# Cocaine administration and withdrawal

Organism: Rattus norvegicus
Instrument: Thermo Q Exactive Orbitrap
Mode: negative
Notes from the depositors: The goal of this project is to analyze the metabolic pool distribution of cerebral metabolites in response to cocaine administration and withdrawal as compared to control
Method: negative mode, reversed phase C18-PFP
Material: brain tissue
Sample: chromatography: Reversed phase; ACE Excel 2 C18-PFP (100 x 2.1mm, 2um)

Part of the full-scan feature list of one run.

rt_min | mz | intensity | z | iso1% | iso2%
5.24 | 756.6 | 1.9e4 | 1 | 28 | -
5.24 | 549.1 | 1.7e4 | - | - | -
5.24 | 868.0 | 1.7e4 | - | - | -
5.24 | 361.2 | 1.6e4 | - | - | -
5.24 | 389.3 | 1.4e4 | - | - | -
5.24 | 939.0 | 1.4e4 | - | - | -
5.24 | 412.6 | 1.3e4 | - | - | -
5.24 | 904.5 | 1.3e4 | - | - | -
5.24 | 745.3 | 1.2e4 | - | - | -
5.24 | 731.4 | 1.2e4 | - | - | -
5.24 | 870.3 | 1.0e4 | - | - | -
5.24 | 450.3 | 1.0e4 | - | - | -
5.24 | 929.4 | 1.0e4 | - | - | -
5.24 | 974.8 | 9.9e3 | - | - | -
5.24 | 390.2 | 8.9e3 | - | - | -
5.24 | 943.7 | 8.8e3 | - | - | -
5.24 | 882.9 | 8.2e3 | - | - | -
5.24 | 289.2 | 7.9e3 | - | - | -
5.24 | 187.2 | 7.9e3 | - | - | -
5.24 | 629.1 | 7.7e3 | - | - | -
5.24 | 984.9 | 6.9e3 | - | - | -
5.24 | 602.4 | 5.7e3 | - | - | -
5.25 | 895.0 | 3.1e4 | - | - | -
5.25 | 439.3 | 2.7e4 | - | - | -
5.25 | 294.3 | 2.6e4 | - | - | -
5.25 | 317.3 | 2.4e4 | - | - | -
5.25 | 425.2 | 2.3e4 | - | - | -
5.25 | 595.3 | 2.3e4 | - | - | -
5.25 | 568.9 | 2.1e4 | - | - | -
5.25 | 93.1 | 1.9e4 | - | - | -
5.25 | 185.1 | 1.9e4 | - | - | -
5.25 | 659.3 | 1.5e4 | - | - | -
5.25 | 567.3 | 1.5e4 | - | - | -
5.25 | 796.6 | 1.4e4 | - | - | -
5.25 | 392.6 | 1.3e4 | - | - | -
5.25 | 374.2 | 1.3e4 | - | - | -
5.25 | 926.5 | 1.2e4 | - | - | -
5.25 | 320.2 | 1.1e4 | - | - | -
5.25 | 840.5 | 1.0e4 | - | - | -
5.25 | 328.2 | 9.7e3 | - | - | -
5.25 | 828.9 | 9.2e3 | - | - | -
5.25 | 452.7 | 8.7e3 | - | - | -
5.25 | 466.4 | 8.3e3 | - | - | -
5.25 | 458.3 | 7.7e3 | - | - | -
5.25 | 85.0 | 7.2e3 | - | - | -
5.25 | 378.2 | 6.2e3 | - | - | -
5.25 | 794.7 | 6.2e3 | - | - | -
5.25 | 293.3 | 2.9e4 | - | - | -
5.25 | 884.1 | 2.8e4 | 1 | 71 | -
5.25 | 890.2 | 2.8e4 | - | - | -
5.25 | 871.1 | 2.6e4 | - | - | -
5.25 | 310.3 | 2.3e4 | - | - | -
5.25 | 918.0 | 1.9e4 | - | - | -
5.25 | 323.3 | 1.6e4 | - | - | -
5.25 | 565.3 | 1.5e4 | 1 | 59 | -
5.25 | 973.1 | 1.2e4 | - | - | -
5.25 | 413.3 | 1.0e4 | - | - | -
5.25 | 856.3 | 1.0e4 | - | - | -
5.25 | 473.2 | 9.5e3 | - | - | -
5.25 | 444.5 | 9.0e3 | - | - | -
5.25 | 819.6 | 9.0e3 | - | - | -
5.25 | 843.5 | 8.6e3 | - | - | -
5.25 | 639.5 | 7.9e3 | - | - | -
5.25 | 364.4 | 7.7e3 | - | - | -
5.26 | 807.7 | 2.9e4 | - | - | -
5.26 | 964.7 | 1.7e4 | - | - | -
5.26 | 845.8 | 1.7e4 | - | - | -
5.26 | 446.5 | 1.5e4 | - | - | -
5.26 | 906.2 | 1.4e4 | 1 | 30 | -
5.26 | 730.2 | 1.3e4 | - | - | -
5.26 | 829.8 | 1.1e4 | - | - | -
5.26 | 992.5 | 6.7e3 | - | - | -
5.27 | 321.0 | 3.0e4 | - | - | -
5.27 | 359.3 | 3.0e4 | - | - | -
5.27 | 831.8 | 2.4e4 | - | - | -
5.27 | 307.3 | 1.4e4 | - | - | -
5.27 | 726.6 | 1.3e4 | - | - | -
5.27 | 960.0 | 1.2e4 | - | - | -
5.27 | 772.2 | 9.7e3 | - | - | -
5.27 | 958.8 | 7.9e3 | - | - | -
5.27 | 982.3 | 7.8e3 | - | - | -
5.27 | 993.1 | 7.4e3 | - | - | -
5.27 | 688.0 | 7.4e3 | - | - | -
5.27 | 799.8 | 5.8e3 | - | - | -
5.27 | 894.5 | 2.3e4 | - | - | -
5.27 | 309.2 | 1.6e4 | - | - | -
5.27 | 635.1 | 1.3e4 | - | - | -
5.27 | 396.4 | 1.1e4 | - | - | -
5.27 | 784.5 | 1.1e4 | 1 | 55 | -
5.27 | 481.6 | 9.6e3 | - | - | -
5.27 | 866.1 | 9.0e3 | - | - | -
5.27 | 960.6 | 8.6e3 | - | - | -
5.27 | 500.7 | 8.6e3 | - | - | -
5.27 | 864.2 | 8.5e3 | - | - | -
5.27 | 991.5 | 6.4e3 | - | - | -
5.28 | 857.6 | 3.3e4 | - | - | -
5.28 | 395.1 | 3.1e4 | 1 | 39 | -
5.28 | 502.7 | 2.7e4 | - | - | -
5.28 | 951.7 | 2.4e4 | - | - | -
5.28 | 383.1 | 2.2e4 | - | - | -
5.28 | 958.1 | 2.0e4 | 1 | 68 | -
5.28 | 929.8 | 1.3e4 | - | - | -
5.28 | 793.4 | 1.1e4 | - | - | -
5.28 | 938.5 | 9.0e3 | - | - | -
5.28 | 812.4 | 8.5e3 | - | - | -
5.28 | 406.9 | 6.6e3 | - | - | -
5.28 | 714.6 | 6.6e3 | - | - | -
5.28 | 161.0 | 6.3e3 | - | - | -
5.28 | 542.3 | 3.8e4 | - | - | -
5.28 | 889.3 | 3.1e4 | - | - | -
5.28 | 900.3 | 2.9e4 | - | - | -
5.28 | 287.2 | 2.4e4 | - | - | -
5.28 | 329.3 | 1.8e4 | - | - | -
5.28 | 850.3 | 1.7e4 | - | - | -
5.28 | 951.1 | 1.6e4 | - | - | -
5.28 | 928.1 | 1.3e4 | - | - | -
5.28 | 918.3 | 1.2e4 | - | - | -
5.28 | 700.7 | 9.2e3 | - | - | -
5.28 | 351.4 | 8.7e3 | - | - | -
5.28 | 800.6 | 7.9e3 | - | - | -
5.28 | 410.4 | 6.5e3 | - | - | -
5.29 | 291.3 | 3.2e4 | 1 | 27 | -
5.29 | 682.7 | 1.4e4 | 1 | 49 | -
5.29 | 493.0 | 1.1e4 | - | - | -
5.29 | 512.3 | 1.0e4 | - | - | -
5.29 | 349.2 | 1.0e4 | - | - | -
5.29 | 912.1 | 9.6e3 | - | - | -
5.29 | 501.7 | 9.6e3 | - | - | -
5.29 | 615.0 | 7.4e3 | - | - | -
5.29 | 472.6 | 6.8e3 | - | - | -
5.29 | 308.1 | 6.7e3 | - | - | -
5.29 | 487.3 | 6.4e3 | - | - | -
5.29 | 704.0 | 6.1e3 | - | - | -
5.30 | 421.3 | 3.1e4 | - | - | -
5.30 | 891.7 | 2.9e4 | - | - | -
5.30 | 621.7 | 2.6e4 | - | - | -
5.30 | 910.3 | 2.2e4 | - | - | -
5.30 | 471.2 | 1.5e4 | 1 | 45 | -
5.30 | 970.5 | 1.5e4 | - | - | -
5.30 | 449.5 | 1.4e4 | - | - | -
5.30 | 675.2 | 1.2e4 | - | - | -
5.30 | 673.1 | 1.0e4 | - | - | -
5.30 | 219.3 | 9.0e3 | - | - | -
5.30 | 470.2 | 2.7e4 | - | - | -
5.30 | 353.2 | 2.6e4 | - | - | -
5.30 | 885.0 | 2.3e4 | - | - | -
5.30 | 615.2 | 1.6e4 | - | - | -
5.30 | 915.4 | 1.5e4 | - | - | -
5.30 | 113.0 | 1.3e4 | - | - | -
5.31 | 456.1 | 3.3e4 | - | - | -
5.31 | 917.3 | 2.5e4 | - | - | -
5.31 | 895.3 | 2.4e4 | - | - | -
5.31 | 641.1 | 2.1e4 | - | - | -
5.31 | 560.7 | 1.9e4 | - | - | -
5.31 | 516.4 | 1.5e4 | - | - | -
5.31 | 540.4 | 1.4e4 | - | - | -
5.31 | 727.7 | 1.1e4 | - | - | -
5.31 | 928.4 | 1.0e4 | - | - | -
5.31 | 413.4 | 1.0e4 | - | - | -
5.31 | 692.5 | 9.6e3 | - | - | -
5.31 | 381.2 | 9.1e3 | - | - | -
5.31 | 950.3 | 3.7e4 | - | - | -
5.31 | 455.1 | 3.5e4 | - | - | -
5.31 | 360.4 | 2.9e4 | - | - | -
5.31 | 385.1 | 2.7e4 | - | - | -
5.31 | 923.4 | 2.6e4 | 1 | 74 | -
5.31 | 681.8 | 2.3e4 | - | - | -
5.31 | 260.1 | 2.3e4 | - | - | -
5.31 | 415.1 | 2.1e4 | - | - | -
5.31 | 704.7 | 2.0e4 | - | - | -
5.31 | 610.4 | 1.9e4 | - | - | -
5.31 | 101.0 | 1.5e4 | - | - | -
5.31 | 583.7 | 1.3e4 | - | - | -
5.31 | 369.3 | 1.1e4 | - | - | -
5.31 | 152.0 | 1.1e4 | - | - | -
5.31 | 428.5 | 9.8e3 | - | - | -
5.31 | 842.8 | 6.9e3 | - | - | -
5.32 | 746.7 | 2.9e4 | - | - | -
5.32 | 88.9 | 2.0e4 | - | - | -
5.32 | 391.4 | 1.7e4 | - | - | -
5.32 | 636.6 | 1.5e4 | - | - | -
5.32 | 498.2 | 1.2e4 | - | - | -
5.32 | 670.2 | 7.5e3 | - | - | -
5.33 | 920.1 | 2.8e4 | - | - | -
5.33 | 533.5 | 2.6e4 | - | - | -
5.33 | 687.7 | 2.4e4 | - | - | -
5.33 | 419.2 | 1.6e4 | - | - | -
5.33 | 543.3 | 1.4e4 | - | - | -
5.33 | 771.1 | 1.3e4 | - | - | -
5.33 | 423.3 | 1.1e4 | - | - | -
5.33 | 681.2 | 9.6e3 | - | - | -
5.34 | 927.3 | 3.8e4 | - | - | -
5.34 | 761.5 | 3.8e4 | - | - | -
5.34 | 274.1 | 3.7e4 | - | - | -
5.34 | 677.6 | 3.7e4 | - | - | -
5.34 | 121.0 | 3.6e4 | - | - | -
5.34 | 591.5 | 3.4e4 | - | - | -
5.34 | 386.6 | 2.9e4 | - | - | -
5.34 | 334.4 | 2.7e4 | - | - | -
5.34 | 583.2 | 2.6e4 | - | - | -
5.34 | 512.1 | 2.1e4 | - | - | -
5.34 | 789.6 | 2.0e4 | - | - | -
5.34 | 896.1 | 1.9e4 | - | - | -
5.34 | 693.5 | 1.8e4 | - | - | -
5.34 | 690.4 | 1.7e4 | - | - | -
5.34 | 524.4 | 1.6e4 | - | - | -
5.34 | 541.3 | 1.5e4 | - | - | -
5.34 | 408.3 | 1.4e4 | - | - | -
5.34 | 95.0 | 1.2e4 | - | - | -
5.34 | 114.1 | 8.9e3 | - | - | -
5.34 | 634.6 | 3.8e4 | - | - | -
5.34 | 904.2 | 2.7e4 | - | - | -
5.34 | 855.7 | 2.2e4 | - | - | -
5.34 | 474.4 | 2.0e4 | - | - | -
5.34 | 972.8 | 1.9e4 | 1 | 89 | -
5.34 | 135.1 | 1.9e4 | - | - | -
5.34 | 701.8 | 1.6e4 | - | - | -
5.34 | 457.3 | 1.3e4 | - | - | -
5.34 | 590.6 | 1.1e4 | - | - | -
5.34 | 626.7 | 1.0e4 | - | - | -
5.34 | 460.5 | 7.6e3 | - | - | -
5.35 | 863.1 | 3.8e4 | - | - | -
5.35 | 518.7 | 3.4e4 | - | - | -
5.35 | 684.4 | 3.3e4 | - | - | -
5.35 | 699.0 | 3.0e4 | - | - | -
5.35 | 792.6 | 2.8e4 | - | - | -
5.35 | 173.1 | 2.3e4 | - | - | -
5.35 | 921.0 | 2.0e4 | - | - | -
5.35 | 437.5 | 1.7e4 | - | - | -
5.35 | 450.5 | 1.4e4 | - | - | -
5.35 | 955.1 | 1.0e4 | - | - | -
5.36 | 271.3 | 2.9e4 | - | - | -
5.36 | 447.5 | 1.5e4 | - | - | -
5.36 | 862.4 | 2.2e4 | - | - | -
5.36 | 916.4 | 2.2e4 | - | - | -
5.36 | 373.3 | 1.4e4 | - | - | -
5.37 | 782.6 | 2.9e4 | - | - | -
5.37 | 910.0 | 2.4e4 | - | - | -
5.37 | 941.3 | 2.3e4 | - | - | -
5.37 | 459.4 | 2.3e4 | - | - | -
5.37 | 905.0 | 2.2e4 | - | - | -
5.37 | 955.9 | 1.8e4 | - | - | -
5.37 | 850.7 | 1.5e4 | - | - | -
5.37 | 449.3 | 9.5e3 | - | - | -
5.37 | 532.5 | 3.6e4 | - | - | -
5.37 | 409.3 | 3.5e4 | - | - | -
5.37 | 662.7 | 3.5e4 | - | - | -
5.37 | 649.7 | 2.4e4 | - | - | -
5.37 | 613.1 | 2.4e4 | - | - | -
5.37 | 184.0 | 2.4e4 | - | - | -
5.37 | 513.5 | 2.1e4 | - | - | -
5.37 | 838.6 | 1.9e4 | - | - | -
5.37 | 923.9 | 1.8e4 | - | - | -
5.37 | 854.4 | 1.4e4 | - | - | -
5.37 | 973.4 | 9.9e3 | - | - | -
5.37 | 789.9 | 7.2e3 | - | - | -
5.38 | 311.2 | 3.5e4 | - | - | -
5.38 | 689.1 | 3.4e4 | - | - | -
5.38 | 953.0 | 3.2e4 | - | - | -
5.38 | 388.1 | 3.2e4 | - | - | -
5.38 | 950.4 | 2.9e4 | 1 | 44 | -
5.38 | 897.2 | 2.7e4 | - | - | -
5.38 | 717.8 | 2.0e4 | - | - | -
5.38 | 716.0 | 2.0e4 | - | - | -
5.38 | 666.5 | 1.9e4 | - | - | -
5.38 | 309.4 | 1.9e4 | - | - | -
5.38 | 992.5 | 1.8e4 | - | - | -
5.38 | 951.8 | 1.8e4 | - | - | -
5.38 | 441.4 | 1.6e4 | - | - | -
5.38 | 774.4 | 1.4e4 | - | - | -
5.38 | 733.9 | 1.2e4 | - | - | -
5.38 | 390.5 | 1.1e4 | - | - | -
5.38 | 671.6 | 7.5e3 | - | - | -
5.39 | 626.0 | 3.7e4 | - | - | -
5.39 | 727.4 | 3.1e4 | - | - | -
5.39 | 363.0 | 3.1e4 | - | - | -
5.39 | 367.1 | 2.6e4 | - | - | -
5.39 | 129.1 | 2.4e4 | - | - | -
5.39 | 763.6 | 2.3e4 | - | - | -
5.39 | 718.6 | 2.3e4 | - | - | -
5.39 | 499.6 | 2.0e4 | - | - | -
5.39 | 683.2 | 1.8e4 | - | - | -
5.39 | 673.3 | 1.5e4 | - | - | -
5.39 | 95.0 | 1.2e4 | - | - | -
5.39 | 579.2 | 1.2e4 | - | - | -
5.40 | 664.7 | 3.9e4 | - | - | -
5.40 | 637.7 | 1.5e4 | - | - | -
5.40 | 755.8 | 1.1e4 | - | - | -
5.40 | 343.4 | 9.9e3 | - | - | -
5.40 | 355.5 | 9.7e3 | - | - | -
5.40 | 960.8 | 7.5e3 | - | - | -
5.40 | 359.4 | 3.1e4 | - | - | -
5.40 | 382.3 | 2.4e4 | - | - | -
5.40 | 115.1 | 2.1e4 | - | - | -
5.40 | 674.6 | 1.3e4 | - | - | -
5.40 | 592.3 | 9.4e3 | - | - | -
5.41 | 229.2 | 2.7e4 | - | - | -
5.41 | 222.3 | 2.7e4 | - | - | -
5.41 | 892.5 | 2.7e4 | 1 | 61 | -
5.41 | 692.2 | 2.3e4 | - | - | -
5.41 | 412.8 | 2.3e4 | - | - | -
5.41 | 157.2 | 2.2e4 | - | - | -
5.41 | 460.5 | 2.1e4 | - | - | -
5.41 | 925.4 | 1.5e4 | - | - | -
5.41 | 818.7 | 1.3e4 | - | - | -
5.41 | 980.4 | 1.3e4 | - | - | -
5.41 | 85.0 | 1.3e4 | - | - | -
5.41 | 199.1 | 1.3e4 | - | - | -
5.41 | 729.5 | 1.3e4 | - | - | -
5.41 | 141.1 | 9.5e3 | - | - | -
5.41 | 209.1 | 8.4e3 | - | - | -
5.41 | 93.1 | 7.2e3 | - | - | -
5.42 | 773.7 | 1.6e4 | - | - | -
5.43 | 956.5 | 3.7e4 | - | - | -
5.43 | 342.3 | 3.5e4 | - | - | -
5.43 | 821.6 | 3.2e4 | - | - | -
5.43 | 879.3 | 3.0e4 | - | - | -
5.43 | 360.4 | 2.9e4 | - | - | -
5.43 | 796.4 | 2.5e4 | - | - | -
5.43 | 599.3 | 2.4e4 | - | - | -
5.43 | 397.4 | 2.3e4 | - | - | -
5.43 | 914.8 | 2.1e4 | - | - | -
5.43 | 95.0 | 2.1e4 | - | - | -
5.43 | 405.4 | 1.8e4 | - | - | -
5.43 | 960.0 | 1.7e4 | - | - | -
5.43 | 650.6 | 1.7e4 | - | - | -
5.43 | 912.3 | 1.5e4 | - | - | -
5.43 | 636.6 | 3.8e4 | - | - | -
5.43 | 864.8 | 3.4e4 | - | - | -
5.43 | 171.2 | 3.1e4 | - | - | -
5.43 | 270.3 | 3.0e4 | - | - | -
5.43 | 589.4 | 2.9e4 | - | - | -
5.43 | 958.2 | 2.8e4 | - | - | -
5.43 | 373.5 | 2.5e4 | - | - | -
5.44 | 456.5 | 2.2e4 | - | - | -
5.44 | 864.3 | 2.0e4 | - | - | -
5.44 | 398.5 | 1.7e4 | - | - | -
5.44 | 378.3 | 1.6e4 | - | - | -
5.44 | 211.1 | 1.4e4 | - | - | -
5.44 | 954.7 | 1.3e4 | - | - | -
5.44 | 187.1 | 9.9e3 | - | - | -
5.45 | 760.7 | 3.4e4 | - | - | -
5.45 | 971.7 | 3.3e4 | - | - | -
5.45 | 830.9 | 2.7e4 | - | - | -
5.45 | 641.2 | 2.4e4 | - | - | -
5.45 | 417.4 | 2.2e4 | - | - | -
5.45 | 277.3 | 1.9e4 | - | - | -
5.45 | 447.4 | 2.7e4 | - | - | -
5.46 | 334.3 | 2.8e4 | - | - | -
5.47 | 836.3 | 3.7e4 | - | - | -
5.47 | 930.6 | 3.6e4 | - | - | -
5.47 | 349.3 | 2.8e4 | - | - | -
5.47 | 392.0 | 2.7e4 | - | - | -
5.47 | 798.6 | 2.6e4 | - | - | -
5.47 | 321.3 | 2.2e4 | - | - | -
5.47 | 882.2 | 1.7e4 | - | - | -
5.47 | 772.4 | 1.4e4 | - | - | -
5.47 | 558.2 | 1.3e4 | - | - | -
5.47 | 87.1 | 1.1e4 | - | - | -
5.47 | 135.1 | 1.1e4 | - | - | -
5.47 | 89.0 | 3.6e4 | - | - | -
5.47 | 761.6 | 3.4e4 | - | - | -
5.47 | 247.1 | 2.8e4 | - | - | -
5.47 | 660.7 | 2.6e4 | - | - | -
5.47 | 367.3 | 2.0e4 | - | - | -
5.47 | 410.4 | 1.7e4 | - | - | -
5.47 | 963.5 | 1.5e4 | - | - | -
5.48 | 335.3 | 3.7e4 | - | - | -
5.48 | 393.9 | 3.2e4 | - | - | -
5.48 | 689.5 | 3.1e4 | - | - | -
5.48 | 392.6 | 2.7e4 | - | - | -
5.48 | 668.3 | 2.6e4 | - | - | -
5.48 | 480.7 | 2.5e4 | - | - | -
5.49 | 685.6 | 2.7e4 | - | - | -
5.49 | 415.1 | 2.6e4 | - | - | -
5.49 | 299.3 | 2.5e4 | - | - | -
5.49 | 730.5 | 1.7e4 | - | - | -
5.49 | 770.7 | 1.6e4 | - | - | -
5.49 | 439.3 | 1.4e4 | - | - | -
5.49 | 823.0 | 3.9e4 | - | - | -
5.49 | 622.7 | 2.4e4 | - | - | -
5.49 | 658.7 | 2.3e4 | - | - | -
5.49 | 673.7 | 2.3e4 | - | - | -
5.49 | 898.2 | 2.1e4 | - | - | -
5.49 | 683.5 | 1.7e4 | 1 | 57 | -
5.49 | 972.3 | 1.7e4 | - | - | -
5.49 | 352.5 | 1.4e4 | - | - | -
5.49 | 773.6 | 1.4e4 | - | - | -
5.49 | 879.3 | 1.1e4 | - | - | -
5.49 | 980.6 | 1.1e4 | - | - | -
5.49 | 354.5 | 9.9e3 | - | - | -
5.49 | 223.2 | 7.8e3 | - | - | -
5.49 | 455.4 | 5.6e3 | - | - | -
5.50 | 891.1 | 2.8e4 | - | - | -
5.50 | 978.4 | 1.9e4 | - | - | -
5.50 | 291.2 | 1.8e4 | - | - | -
5.50 | 931.2 | 1.6e4 | - | - | -
5.50 | 793.5 | 1.4e4 | - | - | -
5.50 | 635.7 | 1.2e4 | - | - | -
5.50 | 805.6 | 1.0e4 | - | - | -
